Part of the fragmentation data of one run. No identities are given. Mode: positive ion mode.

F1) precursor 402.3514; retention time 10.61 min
137.0600 <1000> | 177.0917 <752> | 402.3512 <543> | 138.0672 <416> | 136.0525 <351> | 150.0679 <135> | 163.0763 <108> | 178.0950 <97> | 191.1075 <55> | 149.0964 <50> | 149.0598 <45> | 121.0653 <43> | 151.0747 <38> | 139.0714 <37> | 109.0649 <35> | 108.0578 <34> | 192.1156 <34> | 123.0439 <27> | 164.0809 <26>

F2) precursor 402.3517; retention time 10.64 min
137.0599 <1000> | 177.0916 <703> | 138.0666 <406> | 402.3527 <395> | 136.0518 <332> | 150.0681 <133> | 178.0955 <95> | 163.0762 <89> | 191.1068 <55> | 149.0978 <48> | 151.0740 <44> | 121.0648 <41> | 149.0608 <38> | 108.0570 <31> | 139.0679 <28> | 189.1664 <27> | 124.0518 <24> | 107.0501 <22> | 109.0647 <22> | 192.1125 <21>

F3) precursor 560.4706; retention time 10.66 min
405.3539 <1000> | 423.3638 <540> | 406.3581 <360> | 465.3741 <304> | 424.3695 <192> | 191.1807 <182> | 217.1596 <132> | 189.1647 <105> | 466.3802 <97> | 177.1655 <86> | 277.1814 <84> | 203.1785 <75> | 217.1948 <73> | 285.2218 <71> | 219.1753 <70> | 295.2449 <58> | 227.1793 <56> | 123.1173 <48> | 269.2271 <46> | 297.2564 <44> | 241.1984 <44> | 229.1951 <43>

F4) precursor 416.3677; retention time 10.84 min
151.0758 <1000> | 416.3683 <295> | 191.1074 <199> | 150.0682 <177> | 152.0810 <143> | 177.0917 <66> | 205.1234 <31> | 123.0813 <28> | 192.1105 <27> | 164.0837 <25> | 122.0734 <23>

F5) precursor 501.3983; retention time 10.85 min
245.1551 <1000> | 405.3536 <301> | 501.3959 <236> | 246.1583 <205> | 423.3653 <171> | 121.1009 <125> | 159.1183 <83> | 217.1982 <78> | 161.0991 <77> | 406.3581 <71> | 191.1808 <67> | 424.3684 <66> | 133.0982 <64> | 217.1584 <55> | 189.1637 <49> | 145.1016 <47> | 199.1476 <46> | 157.1024 <46> | 137.0976 <45> | 147.0788 <44> | 185.1378 <44> | 465.3839 <44>

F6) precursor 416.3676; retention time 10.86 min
151.0758 <1000> | 416.3676 <267> | 150.0679 <192> | 191.1075 <178> | 152.0810 <148> | 177.0917 <58> | 123.0805 <32> | 164.0839 <26> | 192.1113 <26> | 122.0730 <24> | 205.1232 <24>

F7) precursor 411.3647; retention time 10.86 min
151.0759 <1000> | 109.0652 <217> | 191.1073 <162> | 97.0655 <124> | 177.0921 <116> | 150.0683 <106> | 411.3644 <101> | 123.0813 <70> | 205.1230 <60> | 152.0817 <31> | 109.1029 <27> | 135.0808 <27> | 149.0975 <27> | 313.2534 <26> | 95.0861 <26> | 135.1173 <24> | 133.1006 <21> | 163.1127 <20> | 164.0828 <20>

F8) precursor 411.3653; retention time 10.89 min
151.0761 <1000> | 191.1066 <166> | 177.0919 <139> | 150.0682 <101> | 205.1225 <63> | 152.0822 <43> | 123.0815 <39> | 109.0652 <30> | 149.0966 <25> | 135.0802 <22> | 163.0748 <22>

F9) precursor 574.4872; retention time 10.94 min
405.3545 <1000> | 423.3651 <601> | 406.3573 <342> | 465.3764 <298> | 424.3682 <196> | 191.1800 <188> | 217.1601 <151> | 189.1651 <102> | 466.3795 <102> | 203.1800 <73> | 285.2222 <71> | 217.1958 <70> | 277.1820 <66> | 295.2440 <55> | 177.1644 <55> | 407.3607 <54> | 219.1749 <52> | 227.1793 <50> | 297.2579 <49> | 241.1974 <49> | 215.1812 <48> | 269.2274 <46>

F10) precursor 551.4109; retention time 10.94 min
505.3689 <1000> | 506.3723 <373> | 551.4109 <324> | 507.3750 <64> | 536.5085 <22>

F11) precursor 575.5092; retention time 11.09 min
177.0560 <1000> | 575.5056 <196> | 145.0316 <141> | 573.4551 <83> | 178.0621 <78> | 149.1323 <73> | 147.1156 <68> | 119.0868 <63> | 135.1180 <52> | 109.1010 <47> | 133.1017 <44> | 239.2419 <44> | 123.1171 <41>

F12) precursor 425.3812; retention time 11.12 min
165.0922 <1000> | 205.1232 <155> | 163.1130 <137> | 177.0927 <134> | 191.1080 <128> | 149.0981 <118> | 219.1393 <76> | 164.0844 <67> | 135.1172 <65> | 109.1028 <58> | 233.1562 <49> | 95.0866 <47> | 159.1167 <46> | 137.0978 <45> | 147.1172 <45> | 161.1339 <43> | 149.1331 <42> | 175.1133 <41> | 107.0878 <39> | 123.1161 <38> | 289.2171 <33> | 163.1494 <33>

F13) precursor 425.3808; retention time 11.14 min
165.0921 <1000> | 177.0923 <188> | 205.1237 <177> | 191.1074 <163> | 163.1127 <139> | 149.0969 <116> | 219.1393 <88> | 164.0856 <55> | 175.1126 <54> | 137.0968 <51> | 233.1553 <49> | 135.0819 <41> | 187.1129 <36> | 201.1287 <34> | 177.1290 <31> | 159.1178 <29> | 247.1707 <29> | 95.0871 <27> | 109.1015 <27> | 173.1342 <27> | 275.2033 <26> | 289.2180 <26>

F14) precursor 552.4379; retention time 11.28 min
538.5250 <1000> | 284.2974 <529> | 266.2863 <453> | 539.5292 <189> | 550.6326 <180> | 520.5145 <175> | 272.2566 <95> | 505.3710 <95> | 254.2840 <88> | 254.2478 <73> | 95.0868 <72> | 109.1035 <62> | 119.0844 <58> | 183.1189 <58> | 285.2991 <56> | 460.3740 <54> | 506.3691 <51> | 159.1177 <50> | 149.1357 <49> | 135.1190 <48> | 549.4589 <45> | 111.1191 <45>

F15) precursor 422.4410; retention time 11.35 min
422.4405 <1000> | 170.1553 <170> | 72.0457 <45> | 308.3350 <21>

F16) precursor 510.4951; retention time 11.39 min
216.1983 <1000> | 198.1867 <587> | 298.2784 <163> | 508.5880 <141> | 280.2658 <105> | 510.4920 <93> | 199.1905 <89> | 217.1989 <88> | 256.2656 <78> | 135.1209 <49> | 281.2701 <49> | 142.1230 <36> | 254.2502 <36> | 128.1069 <30> | 299.2812 <25> | 271.2734 <25> | 111.1199 <22>

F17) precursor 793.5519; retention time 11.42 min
793.5524 <1000> | 791.5793 <187> | 309.1685 <114> | 537.3137 <103> | 339.2913 <97> | 511.2964 <50> | 163.1153 <46> | 790.5895 <36> | 137.1344 <30>

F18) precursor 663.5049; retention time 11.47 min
617.4609 <1000> | 211.0966 <671> | 618.4666 <479> | 619.4750 <461> | 663.4998 <369> | 620.4800 <258> | 661.5372 <156> | 661.4921 <127> | 660.5352 <64> | 212.0964 <60> | 661.5906 <59> | 621.4878 <50> | 255.1234 <49> | 627.4609 <48> | 183.0993 <44>

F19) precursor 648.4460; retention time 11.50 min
648.4481 <1000> | 645.4909 <78> | 645.5525 <30> | 389.2486 <30> | 350.3001 <29> | 351.2208 <25> | 195.1061 <25> | 351.7335 <25>

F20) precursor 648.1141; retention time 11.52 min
648.1132 <1000> | 235.0958 <104> | 644.4872 <92> | 236.1006 <79> | 645.5211 <71> | 645.4834 <70> | 646.5123 <66> | 389.2593 <48> | 438.7976 <36> | 447.2975 <34> | 391.2730 <33> | 350.3075 <31>

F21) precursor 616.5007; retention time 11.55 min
616.5033 <1000> | 613.4868 <577> | 614.4861 <432> | 540.0138 <411> | 599.5153 <253> | 351.9623 <203> | 337.2722 <192> | 455.9885 <146> | 477.9987 <133> | 519.4111 <109> | 558.0257 <107> | 415.9776 <105> | 95.0863 <97> | 391.9736 <93> | 600.5126 <93>

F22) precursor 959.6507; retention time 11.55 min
959.6501 <1000> | 957.6826 <80> | 200.1216 <60> | 475.2932 <57> | 117.0928 <57> | 881.6089 <51> | 765.5061 <47>

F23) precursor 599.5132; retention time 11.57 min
599.5145 <1000> | 95.0876 <188> | 263.2409 <183> | 123.1179 <136> | 81.0725 <127> | 109.1009 <127> | 137.1345 <121> | 121.1016 <117> | 161.1350 <94> | 245.2307 <82> | 135.1185 <81> | 175.1531 <79> | 107.0872 <75> | 147.1186 <69> | 163.1513 <60> | 93.0698 <55> | 264.2448 <52> | 133.0975 <51>

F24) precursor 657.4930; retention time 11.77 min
657.4954 <1000> | 249.1113 <589> | 250.1153 <123> | 655.5379 <54> | 619.4800 <46> | 376.2891 <24> | 654.5122 <23> | 389.2537 <22> | 247.0971 <19>

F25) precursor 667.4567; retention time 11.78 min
667.4587 <1000> | 665.5393 <75> | 664.5132 <57> | 496.2817 <54> | 618.4632 <48> | 665.4853 <45> | 505.3364 <38> | 552.3327 <38> | 183.0970 <36> | 117.0927 <36> | 186.1281 <33> | 440.2034 <31> | 664.5696 <30> | 665.4363 <30>

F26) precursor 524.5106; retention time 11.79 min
522.6034 <1000> | 202.1821 <381> | 184.1706 <253> | 203.1864 <47> | 228.1974 <36> | 185.1743 <31> | 270.3164 <21> | 139.1137 <20>

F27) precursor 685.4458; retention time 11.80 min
685.4438 <1000> | 641.4563 <7> | 553.3436 <6> | 683.5411 <5> | 665.6038 <5> | 665.4667 <5>

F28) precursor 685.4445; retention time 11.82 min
685.4442 <1000>

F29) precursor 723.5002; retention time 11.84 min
685.4434 <1000> | 686.4471 <359> | 607.3983 <212> | 551.3348 <209> | 663.4620 <175> | 495.2717 <158> | 608.4013 <88> | 552.3386 <76> | 664.4658 <70> | 496.2731 <49> | 687.4521 <42> | 439.2071 <23>

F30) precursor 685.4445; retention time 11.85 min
685.4443 <1000>

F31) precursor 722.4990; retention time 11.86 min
685.4442 <1000> | 686.4473 <267> | 551.3339 <149> | 607.3972 <137> | 663.4626 <115> | 495.2710 <109> | 608.4030 <66> | 552.3371 <61> | 664.4641 <42> | 496.2765 <37>

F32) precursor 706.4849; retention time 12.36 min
706.4871 <1000> | 703.5573 <81> | 641.5159 <66> | 704.5617 <57> | 409.2736 <36> | 704.5242 <36> | 667.4618 <36> | 635.5399 <32>

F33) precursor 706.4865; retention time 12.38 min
706.4876 <1000> | 703.5405 <49> | 641.5108 <45> | 635.5461 <24> | 186.1198 <24> | 380.2512 <22> | 704.5863 <21>

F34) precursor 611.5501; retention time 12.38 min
160.0768 <1000> | 611.5553 <110> | 177.1030 <103> | 161.0799 <83> | 594.5356 <80> | 282.3149 <67> | 609.3672 <39>

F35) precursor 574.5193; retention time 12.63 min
574.5210 <1000> | 573.4087 <58> | 573.5043 <55>

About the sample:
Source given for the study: food metagenome
Instrument: maXis
Study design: Global FoodOmics survey of thousands of food and beverage samples, ethanol-extracted and profiled by untargeted LC-MS/MS. It includes a cider fermentation time series of apple juice and skin sampled over fermentation days across orchards and apple varieties.
Run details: material: food; method: C18 reverse phase, positive ESI, maXis Impact HD
Study: GFOP - Food - Plate1-26;28
Tags: Food, Global FoodOmics, GFOP, Beverage
